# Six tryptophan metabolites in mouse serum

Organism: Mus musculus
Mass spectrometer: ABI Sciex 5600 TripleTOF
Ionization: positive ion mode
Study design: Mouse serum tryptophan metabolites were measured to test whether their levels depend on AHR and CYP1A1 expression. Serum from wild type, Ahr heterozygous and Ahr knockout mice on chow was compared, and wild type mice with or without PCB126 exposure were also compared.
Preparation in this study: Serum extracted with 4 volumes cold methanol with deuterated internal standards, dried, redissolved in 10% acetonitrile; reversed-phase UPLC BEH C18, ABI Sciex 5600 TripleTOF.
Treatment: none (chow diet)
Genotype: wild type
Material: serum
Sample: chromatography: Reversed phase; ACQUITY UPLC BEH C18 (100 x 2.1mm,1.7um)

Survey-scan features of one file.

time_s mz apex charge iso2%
52 110.0083 6.0e3 - -
57 158.9633 7.7e3 - -
62 140.0679 5.0e3 - -
62 280.0925 2.8e3 - -
62 191.0402 2.3e3 - -
65 203.0522 1.0e5 - -
65 118.0858 1.3e4 - -
65 365.1036 6.1e3 - -
65 130.0494 3.8e3 - -
65 147.0759 2.5e3 - -
67 116.0699 2.4e3 - -
70 160.1324 4.5e4 - -
73 169.0348 1.2e4 1 -
73 217.0677 8.8e3 - -
75 63.9972 8.5e3 1 5
75 72.0804 5.0e3 - -
75 158.1165 2.7e3 - -
78 204.1225 6.0e4 1 1
78 79.0206 4.1e4 1 11
78 613.1562 3.4e4 1 15
78 635.1387 1.8e4 1 -
78 657.1213 5.5e3 - -
78 137.0450 5.2e3 1 -
99 123.0545 6.4e3 1 -
99 150.0575 5.3e3 - -
99 335.9770 3.2e3 1 -
99 133.0311 2.7e3 - -
101 215.0154 6.5e3 1 3
104 153.0401 9.1e3 1 -
106 404.1741 7.9e3 1 9
109 613.1559 2.2e5 1 23
109 307.0828 1.5e5 2 -
109 182.0809 5.1e4 1 -
109 165.0544 2.3e4 - -
109 484.1152 1.8e4 1 10
109 136.0753 1.7e4 - -
109 298.5702 5.2e3 2 -
109 556.1354 5.1e3 - -
109 275.5672 5.0e3 - -
109 278.5722 4.7e3 2 -
